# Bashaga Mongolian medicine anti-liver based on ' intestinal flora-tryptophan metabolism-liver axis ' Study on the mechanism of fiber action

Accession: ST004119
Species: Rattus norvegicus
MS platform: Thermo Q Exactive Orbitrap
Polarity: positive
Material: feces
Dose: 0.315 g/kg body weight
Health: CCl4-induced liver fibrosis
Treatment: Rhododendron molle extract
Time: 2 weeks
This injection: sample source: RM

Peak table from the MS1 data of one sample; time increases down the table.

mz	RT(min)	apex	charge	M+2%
470.2753	5.93	5.9e5	-	-
111.5221	5.93	5.0e5	-	-
423.2895	5.93	4.3e5	-	-
171.9930	5.93	4.0e5	-	-
385.2736	5.93	3.2e5	-	-
466.3347	5.93	2.9e5	-	-
345.2788	5.93	2.8e5	-	-
467.2996	5.93	2.6e5	-	-
111.9847	5.93	2.4e5	-	-
321.2424	5.93	2.4e5	-	-
317.2105	5.93	2.1e5	-	-
284.3310	5.96	1.6e6	1	-
396.3106	5.96	1.6e6	-	-
256.1456	5.96	1.3e6	2	-
277.1797	5.96	1.1e6	-	-
316.3208	5.96	5.1e5	-	-
473.3633	5.96	5.0e5	-	-
343.2630	5.96	4.9e5	-	-
262.1439	5.96	4.7e5	-	-
456.3555	5.96	3.4e5	-	-
319.2266	5.96	3.4e5	-	-
263.1643	5.96	2.5e5	-	-
470.2959	6.00	2.7e6	-	-
556.3630	6.00	2.6e6	1	-
487.3414	6.00	2.4e6	1	-
405.3116	6.00	1.6e6	1	-
356.2945	6.00	1.4e6	-	-
451.3200	6.00	1.2e6	1	-
414.2974	6.00	1.0e6	-	-
538.3531	6.00	1.0e6	1	-
369.3475	6.00	7.3e5	-	-
374.3038	6.00	4.2e5	-	-
537.3400	6.00	3.3e5	-	-
244.6378	6.00	2.6e5	-	-
337.2522	6.03	2.4e6	1	-
470.3339	6.03	1.5e6	-	-
107.0860	6.03	1.1e6	-	-
484.3630	6.03	6.9e5	-	-
399.2125	6.03	6.8e5	-	-
335.2192	6.03	6.3e5	-	-
332.3156	6.03	5.6e5	-	-
388.3055	6.03	4.8e5	-	-
520.3064	6.03	4.8e5	-	-
411.2503	6.03	4.6e5	-	-
128.9509	6.03	4.4e5	-	-
455.2771	6.03	4.3e5	1	-
172.1696	6.03	4.1e5	-	-
132.0809	6.03	4.0e5	-	-
200.2273	6.03	3.5e5	-	-
333.2055	6.03	2.8e5	-	-
447.3094	6.03	2.7e5	-	-
158.9614	6.03	2.7e5	-	-
184.0030	6.03	2.7e5	-	-
569.3408	6.03	2.5e5	-	-
498.3257	6.03	2.4e5	-	-
199.9879	6.03	2.3e5	-	-
356.2792	6.07	2.0e6	-	-
397.1623	6.07	1.1e6	-	-
137.0598	6.07	1.0e6	-	-
261.2212	6.07	1.0e6	-	-
582.3423	6.07	9.2e5	-	-
272.2946	6.07	6.2e5	1	-
415.2112	6.07	5.3e5	-	-
163.0754	6.07	3.4e5	-	-
432.3193	6.07	2.9e5	-	-
254.2843	6.07	2.7e5	-	-
404.2988	6.10	1.7e6	-	-
263.2368	6.10	1.3e6	1	-
572.3634	6.10	1.1e6	1	-
455.3520	6.10	9.4e5	-	-
722.6031	6.10	7.4e5	1	-
406.3427	6.10	7.0e5	-	-
577.3173	6.10	2.4e5	-	-
243.2106	6.14	2.6e6	1	-
415.2821	6.14	1.2e6	-	-
229.1949	6.14	1.1e6	1	-
471.3104	6.14	9.9e5	-	-
181.1223	6.14	6.9e5	-	-
329.2474	6.14	5.8e5	-	-
492.3532	6.14	5.5e5	-	-
382.2433	6.14	4.6e5	-	-
528.2637	6.14	4.4e5	-	-
470.2356	6.14	3.1e5	-	-
369.2785	6.14	3.0e5	-	-
419.3292	6.14	2.6e5	-	-
464.3365	6.14	2.1e5	-	-
201.1637	6.18	9.7e5	-	-
195.1380	6.18	9.5e5	-	-
263.2004	6.18	5.1e5	-	-
304.2997	6.18	3.8e5	-	-
513.2999	6.18	2.3e5	-	-
189.1638	6.21	2.0e6	1	-
367.2992	6.21	1.8e6	1	-
415.3203	6.21	1.7e6	1	-
441.3723	6.21	1.7e6	1	-
423.3617	6.21	1.1e6	1	-
484.2750	6.21	8.4e5	-	-
426.4051	6.21	8.4e5	-	-
442.3399	6.21	8.2e5	-	-
231.1743	6.21	5.7e5	-	-
193.1588	6.21	4.8e5	-	-
461.2722	6.21	4.7e5	-	-
313.2734	6.21	3.1e5	-	-
285.2421	6.21	3.1e5	-	-
444.3186	6.21	2.7e5	-	-
398.3141	6.21	2.5e5	-	-
278.2195	6.21	2.3e5	-	-
428.3239	6.21	2.3e5	-	-
299.2579	6.25	2.6e6	1	-
647.5084	6.25	2.4e6	1	-
321.2574	6.25	1.9e6	1	-
135.1169	6.25	1.8e6	-	-
215.1794	6.25	1.5e6	1	-
177.1638	6.25	1.4e6	-	-
333.1669	6.25	1.3e6	-	-
147.1168	6.25	1.3e6	-	-
247.1692	6.25	1.3e6	-	-
175.1482	6.25	1.3e6	-	-
475.3401	6.25	1.3e6	1	-
524.3707	6.25	1.2e6	-	-
261.1847	6.25	1.2e6	1	-
237.1120	6.25	1.1e6	-	-
239.1429	6.25	1.0e6	2	-
248.1483	6.25	1.0e6	-	-
133.1013	6.25	1.0e6	-	-
531.2727	6.25	9.3e5	1	35
209.1172	6.25	9.1e5	-	-
149.1325	6.25	9.0e5	-	-
209.1535	6.25	8.6e5	-	-
281.2473	6.25	8.1e5	-	-
203.1794	6.25	8.1e5	-	-
249.1847	6.25	7.9e5	-	-
121.1015	6.25	7.7e5	-	-
839.5093	6.25	7.4e5	1	-
823.5387	6.25	6.0e5	-	-
237.1848	6.25	5.4e5	-	-
490.2458	6.25	5.2e5	-	-
293.1746	6.25	5.0e5	-	-
395.3307	6.25	4.8e5	-	-
513.3553	6.25	4.7e5	-	-
245.2260	6.25	4.4e5	-	-
529.2715	6.25	4.4e5	-	-
369.2611	6.25	4.0e5	-	-
642.3691	6.25	4.0e5	-	-
429.3364	6.25	3.9e5	-	-
461.2993	6.25	3.4e5	-	-
535.3236	6.25	3.4e5	-	-
245.1535	6.25	3.4e5	-	-
716.3687	6.25	3.3e5	-	-
503.3365	6.25	3.2e5	-	-
518.2790	6.25	2.9e5	-	-
399.2893	6.25	2.9e5	-	-
317.2685	6.25	2.8e5	-	-
393.3149	6.25	2.8e5	-	-
282.2506	6.25	2.7e5	-	-
472.3134	6.25	2.6e5	-	-
172.9563	6.25	2.6e5	-	-
529.2491	6.25	2.6e5	-	-
519.3128	6.25	2.6e5	-	-
265.1797	6.25	2.6e5	-	-
499.3036	6.25	2.4e5	-	-
397.3457	6.25	2.3e5	-	-
293.2472	6.25	2.2e5	-	-
418.3310	6.28	2.1e6	1	-
488.2455	6.28	7.9e5	-	-
357.2602	6.28	7.9e5	-	-
207.1380	6.28	6.4e5	-	-
191.1794	6.28	5.6e5	-	-
411.3254	6.28	5.2e5	-	-
357.2484	6.28	5.0e5	-	-
532.3679	6.28	5.0e5	-	-
410.2173	6.28	4.4e5	-	-
243.1742	6.28	4.1e5	-	-
219.1378	6.28	3.1e5	-	-
441.2242	6.28	2.9e5	-	-
296.2946	6.28	2.7e5	-	-
229.1586	6.28	2.7e5	-	-
270.2791	6.28	2.5e5	-	-
222.1568	6.28	2.5e5	-	-
225.1636	6.28	2.4e5	-	-
471.3468	6.32	2.6e6	1	-
435.3219	6.32	2.6e6	1	-
266.2841	6.32	8.2e5	-	-
401.2322	6.32	6.3e5	-	-
335.2579	6.32	4.5e5	-	-
425.2775	6.32	3.9e5	-	-
227.2004	6.32	3.8e5	-	-
120.0258	6.32	3.4e5	-	-
307.2269	6.32	2.4e5	-	-
473.2886	6.32	2.2e5	-	-
328.3209	6.36	8.5e5	1	-
387.1926	6.36	8.0e5	-	-
344.3158	6.36	4.9e5	-	-
343.2630	6.39	2.8e6	-	-
487.3416	6.39	2.2e6	1	-
457.3047	6.39	1.2e6	-	-
358.2944	6.39	7.4e5	-	-
598.3369	6.39	6.2e5	1	-
361.2735	6.39	4.0e5	-	-
325.2523	6.39	3.7e5	-	-
370.2950	6.39	3.3e5	-	-
190.0500	6.39	2.9e5	-	-
337.2523	6.43	2.8e6	1	-
498.2436	6.43	2.4e6	1	-
298.3103	6.43	2.1e6	1	-
691.5723	6.43	1.7e6	-	-
582.3423	6.43	1.5e6	-	-
454.2925	6.43	1.3e6	-	-
575.4888	6.43	1.1e6	-	-
346.3315	6.43	9.1e5	-	-
408.3108	6.43	8.2e5	-	-
429.2401	6.43	7.5e5	-	-
505.4111	6.43	6.5e5	-	-
327.2681	6.43	6.4e5	-	-
486.2296	6.43	6.0e5	-	-
353.2473	6.43	5.6e5	-	-
247.1405	6.43	5.1e5	-	-
407.3021	6.43	5.0e5	-	-
192.0654	6.43	4.3e5	-	-
604.3236	6.43	4.0e5	-	-
289.1795	6.43	3.3e5	-	-
265.1511	6.43	3.1e5	-	-
461.3257	6.43	2.6e5	-	-
421.3461	6.46	2.8e6	1	-
427.3531	6.46	2.4e6	1	-
473.3259	6.46	1.9e6	1	-
305.2109	6.46	1.3e6	-	-
452.4208	6.46	1.2e6	1	-
162.0550	6.46	1.1e6	-	-
616.4262	6.46	8.3e5	1	-
208.0604	6.46	7.4e5	-	-
146.0601	6.46	6.2e5	-	-
620.3188	6.46	4.9e5	1	-
580.3265	6.46	4.4e5	-	-
102.5360	6.46	4.3e5	-	-
233.1899	6.46	3.9e5	-	-
528.3165	6.46	3.7e5	-	-
245.1901	6.46	2.7e5	-	-
286.2737	6.46	2.4e5	-	-
390.3209	6.50	1.3e6	1	-
374.3627	6.50	7.7e5	-	-
298.2741	6.50	6.8e5	-	-
457.2544	6.50	4.9e5	-	-
437.1934	6.53	2.2e6	1	-
432.2379	6.53	1.0e6	1	-
119.0858	6.53	7.5e5	-	-
460.2691	6.53	7.3e5	-	-
451.3205	6.57	2.3e6	1	-
337.2348	6.57	1.5e6	1	-
499.3393	6.57	9.0e5	1	-
250.1564	6.57	7.7e5	-	-
200.2274	6.57	4.0e5	-	-
181.1223	6.57	3.6e5	-	-
347.2215	6.57	2.9e5	-	-
533.2928	6.57	2.6e5	-	-
320.2946	6.57	2.3e5	-	-
455.3516	6.61	2.0e6	-	-
371.2580	6.61	1.9e6	1	-
389.2685	6.61	1.3e6	-	-
584.4305	6.61	1.2e6	1	-
473.3625	6.61	1.0e6	1	-
411.2892	6.61	1.0e6	1	-
144.0656	6.61	9.5e5	-	-
417.3113	6.61	9.2e5	-	-
437.3410	6.61	8.7e5	-	-
281.2950	6.61	4.5e5	-	-
268.2998	6.61	4.0e5	-	-
272.2405	6.61	2.5e5	-	-
403.2474	6.61	2.4e5	-	-
323.2578	6.61	2.4e5	-	-
445.3036	6.64	2.3e6	1	-
295.1904	6.64	9.8e5	-	-
630.4053	6.64	8.1e5	1	-
448.3246	6.64	8.1e5	-	-
522.3580	6.64	4.9e5	-	-
540.3686	6.64	4.6e5	-	-
485.3251	6.64	4.5e5	1	-
417.3360	6.64	4.2e5	-	-
200.2281	6.64	4.0e5	-	-
110.5221	6.64	3.4e5	-	-
297.2423	6.68	2.4e6	1	-
473.3260	6.68	2.3e6	1	-
409.3100	6.68	1.0e6	1	-
449.3259	6.68	4.6e5	-	-
488.3732	6.68	4.6e5	1	-
242.2840	6.68	3.2e5	-	-
774.4107	6.68	2.4e5	-	-
445.2781	6.72	6.2e5	-	-
399.2896	6.72	5.3e5	-	-
700.4107	6.72	2.5e5	-	-
385.3098	6.72	2.2e5	-	-
407.3296	6.75	2.1e6	1	-
367.2994	6.75	1.6e6	1	-
471.3467	6.75	1.2e6	-	-
542.3167	6.75	1.2e6	1	-
461.3637	6.75	1.1e6	1	-
456.3547	6.75	8.6e5	-	-
251.1641	6.75	8.0e5	-	-
356.3520	6.75	6.9e5	-	-
358.3314	6.75	6.1e5	-	-
462.2588	6.75	5.1e5	1	-
325.2735	6.75	4.2e5	-	-
612.3220	6.75	3.3e5	-	-
422.2659	6.75	3.0e5	1	-
225.1484	6.75	3.0e5	-	-
438.3445	6.75	2.9e5	-	-
476.3727	6.75	2.9e5	-	-
177.1638	6.79	2.7e6	1	-
310.3103	6.79	2.4e6	1	-
385.3424	6.79	1.9e6	1	-
413.3413	6.79	1.6e6	1	-
233.1536	6.79	1.2e6	-	-
247.1693	6.79	1.2e6	-	-
173.1326	6.79	8.4e5	-	-
187.1482	6.79	7.4e5	-	-
377.3199	6.79	6.6e5	-	-
201.1638	6.79	6.6e5	-	-
395.3308	6.79	6.3e5	1	-
219.1379	6.79	5.5e5	-	-
452.2770	6.79	5.4e5	1	-
517.3502	6.79	5.0e5	1	-
231.1379	6.79	4.8e5	-	-
412.3271	6.79	4.4e5	-	-
207.1380	6.79	3.7e5	-	-
341.2474	6.79	3.0e5	-	-
663.4437	6.79	2.9e5	-	-
112.5200	6.79	2.6e5	-	-
317.1743	6.79	2.3e5	-	-
359.2579	6.79	2.3e5	-	-
477.3205	6.79	2.3e5	-	-
401.3415	6.82	1.1e6	1	-
408.3110	6.82	8.4e5	-	-
146.1176	6.82	7.6e5	-	-
665.4593	6.82	7.5e5	1	-
105.0340	6.82	7.2e5	-	-
235.1329	6.82	7.0e5	1	-
463.3411	6.82	5.3e5	-	-
158.9861	6.82	4.6e5	-	-
495.3084	6.82	3.6e5	-	-
441.3696	6.82	3.3e5	-	-
473.2883	6.82	3.2e5	-	-
181.0648	6.82	2.6e5	-	-
433.2946	6.82	2.6e5	-	-
220.1543	6.82	2.4e5	-	-
150.0267	6.82	2.2e5	-	-
326.3779	6.86	2.3e6	1	-
335.2192	6.86	7.3e5	-	-
469.2926	6.86	5.8e5	-	-
202.2438	6.86	5.4e5	-	-
311.6981	6.86	5.0e5	2	-
514.3175	6.86	4.8e5	-	-
269.1648	6.86	4.3e5	-	-
200.2470	6.86	4.1e5	-	-
468.2593	6.86	3.8e5	-	-
367.3359	6.86	3.8e5	-	-
231.1743	6.86	3.1e5	-	-
447.3088	6.86	2.6e5	-	-
411.2890	6.90	7.8e5	-	-
122.5474	6.90	6.3e5	-	-
353.2473	6.90	4.7e5	-	-
419.3518	6.90	2.5e5	-	-
131.5336	6.93	8.4e5	-	-
230.0633	6.93	7.4e5	-	-
113.0170	6.93	4.0e5	-	-
241.0857	6.93	3.9e5	-	-
300.3259	6.97	1.5e6	1	-
492.3681	6.97	1.3e6	-	-
474.3569	6.97	6.7e5	-	-
111.5222	6.97	6.1e5	-	-
387.3254	6.97	3.7e5	-	-
132.5313	6.97	3.7e5	-	-
244.2270	6.97	2.9e5	-	-
186.9811	6.97	2.4e5	-	-
415.2111	7.00	2.2e6	-	-
325.2372	7.00	1.3e6	-	-
277.1797	7.00	1.1e6	-	-
251.1277	7.00	1.0e6	-	-
156.9907	7.00	9.4e5	-	-
391.3357	7.00	8.0e5	-	-
191.1793	7.00	7.0e5	-	-
165.9830	7.00	5.9e5	-	-
397.3465	7.00	4.8e5	-	-
371.3670	7.00	3.8e5	-	-
307.2267	7.00	3.5e5	-	-
184.0030	7.00	3.2e5	-	-
220.1775	7.00	3.1e5	-	-
143.9810	7.00	2.9e5	-	-
349.1985	7.00	2.9e5	-	-
247.2054	7.00	2.9e5	-	-
309.2421	7.00	2.7e5	-	-
153.0110	7.00	2.6e5	-	-
172.2059	7.00	2.4e5	-	-
124.0871	7.00	2.2e5	-	-
337.2369	7.04	1.8e6	-	-
330.3364	7.04	1.6e6	-	-
345.2534	7.04	1.2e6	-	-
233.1899	7.04	1.1e6	-	-
193.1588	7.04	7.0e5	-	-
339.2508	7.04	6.7e5	-	-
281.2473	7.04	6.6e5	-	-
